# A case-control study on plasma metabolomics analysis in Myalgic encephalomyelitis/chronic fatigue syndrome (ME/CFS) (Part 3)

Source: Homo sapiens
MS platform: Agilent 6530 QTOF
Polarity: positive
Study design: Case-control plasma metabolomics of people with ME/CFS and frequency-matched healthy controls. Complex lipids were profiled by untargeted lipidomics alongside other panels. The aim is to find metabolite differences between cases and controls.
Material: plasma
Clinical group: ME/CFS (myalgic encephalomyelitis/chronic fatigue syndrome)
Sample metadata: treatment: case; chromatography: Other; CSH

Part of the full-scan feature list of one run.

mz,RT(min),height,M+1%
453.230,5.35,5.0e3,-
764.558,5.35,4.5e3,65
205.190,5.35,4.2e3,-
826.642,5.35,3.9e3,62
338.092,5.35,3.6e3,-
151.095,5.35,2.8e3,-
1510.151,5.35,2.5e3,83
605.548,5.35,7.6e3,54
275.276,5.35,4.5e3,-
464.376,5.35,3.5e3,-
874.551,5.35,3.2e3,77
219.206,5.35,2.9e3,-
590.593,5.35,2.9e3,-
848.539,5.35,2.4e3,81
367.266,5.36,8.3e3,-
790.573,5.36,6.0e3,50
1536.160,5.36,3.3e3,129
765.573,5.37,2.9e3,-
830.639,5.37,2.9e3,-
302.144,5.37,2.7e3,-
138.125,5.38,4.2e3,-
200.073,5.38,4.0e3,-
1563.176,5.38,3.3e3,113
1527.161,5.38,2.5e3,-
816.592,5.39,9.2e3,53
197.176,5.39,6.1e3,-
413.265,5.39,4.2e3,-
1562.175,5.39,4.2e3,105
426.199,5.39,3.1e3,-
1540.164,5.40,2.9e3,-
381.288,5.40,2.9e3,-
520.437,5.40,2.8e3,-
748.038,5.40,2.9e3,-
136.068,5.40,2.5e3,-
1604.195,5.41,9.3e3,88
892.647,5.41,5.7e3,51
1588.189,5.41,5.1e3,97
1602.175,5.41,4.0e3,121
1192.799,5.41,2.8e3,-
1262.873,5.41,2.4e3,-
1628.192,5.42,9.2e3,98
1566.188,5.42,6.9e3,80
239.151,5.42,3.5e3,-
868.651,5.42,3.4e3,88
747.588,5.42,3.3e3,-
1516.169,5.42,2.8e3,-
165.113,5.43,3.7e3,-
914.532,5.43,3.4e3,82
1526.171,5.43,3.3e3,-
1541.172,5.44,4.8e3,94
1558.117,5.44,3.2e3,-
187.060,5.45,1.1e4,-
832.583,5.45,1.1e4,65
1586.140,5.45,1.0e4,-
1278.908,5.45,1.0e4,92
822.612,5.45,1.0e4,41
1578.176,5.45,1.0e4,91
1618.174,5.45,7.8e3,107
300.287,5.45,6.8e3,-
300.151,5.45,6.6e3,-
1561.135,5.45,5.8e3,-
1565.192,5.45,5.8e3,-
809.595,5.45,5.8e3,-
258.099,5.45,4.4e3,-
1563.150,5.45,4.4e3,-
1506.136,5.45,4.4e3,-
1609.157,5.45,4.2e3,-
242.124,5.45,4.1e3,-
1235.840,5.45,3.6e3,-
1250.870,5.45,3.5e3,74
435.319,5.45,3.5e3,-
893.652,5.45,3.3e3,-
1199.782,5.45,3.0e3,68
916.544,5.45,2.8e3,-
1538.168,5.45,2.7e3,-
1465.162,5.45,2.6e3,95
1633.178,5.45,2.5e3,-
1537.134,5.45,2.3e3,-
1237.852,5.45,2.7e3,69
380.278,5.46,1.0e4,29
666.601,5.46,5.8e3,56
1547.096,5.46,4.3e3,-
228.106,5.46,3.6e3,-
533.904,5.46,3.3e3,-
512.501,5.46,3.1e3,-
959.465,5.46,2.5e3,-
852.665,5.47,1.1e4,50
1485.104,5.47,9.2e3,84
1507.108,5.47,5.2e3,-
1508.093,5.47,4.0e3,71
1478.142,5.47,2.8e3,-
855.470,5.47,2.7e3,-
1523.114,5.47,2.7e3,-
151.096,5.47,2.6e3,-
860.614,5.47,2.5e3,-
1524.077,5.48,8.7e3,93
806.590,5.48,6.2e3,-
853.471,5.48,4.1e3,-
1527.120,5.48,2.6e3,-
854.486,5.48,2.4e3,-
